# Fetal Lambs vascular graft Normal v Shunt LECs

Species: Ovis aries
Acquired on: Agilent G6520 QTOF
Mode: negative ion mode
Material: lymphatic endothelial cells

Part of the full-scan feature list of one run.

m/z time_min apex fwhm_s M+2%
235.014 0.25 3.7e3 8 -
232.924 0.31 2.4e3 48 -
192.994 0.38 2.7e3 13 -
192.993 0.80 2.7e3 14 -
265.148 1.08 2.4e3 82 -
302.988 1.11 2.9e3 57 -
235.010 1.16 4.6e3 19 -
232.926 1.16 2.2e3 19 -
311.169 1.20 2.1e3 59 -
282.254 1.31 2.4e3 14 -
227.201 1.31 2.2e3 97 -
256.234 1.40 2.0e3 8 -
311.167 1.43 2.2e3 15 -
410.855 1.45 1.9e3 40 -
302.988 1.50 2.9e3 26 -
605.997 1.58 1.8e3 105 -
235.012 1.60 4.6e3 5 -
187.008 1.60 2.4e3 67 -
256.236 1.61 2.3e3 22 -
202.987 1.61 1.9e3 14 -
978.979 1.61 1.8e3 102 -
336.327 1.68 4.7e3 8 -
263.035 1.68 4.2e3 23 -
242.177 1.68 2.4e3 8 -
276.947 1.68 1.8e3 83 -
249.012 1.70 8.7e3 61 -
305.217 1.70 2.1e3 58 -
171.137 1.71 3.1e3 18 -
193.031 1.71 2.4e3 10 -
192.882 1.71 2.0e3 28 -
282.251 1.73 2.6e3 38 -
311.171 1.73 2.1e3 18 -
192.994 1.78 4.3e3 22 -
1040.035 1.78 1.9e3 14 48
136.936 1.86 2.1e3 18 -
232.924 1.88 2.5e3 12 -
206.974 1.90 6.0e3 7 -
122.967 1.90 3.0e3 16 -
178.978 1.90 2.4e3 11 -
188.939 1.90 2.3e3 14 -
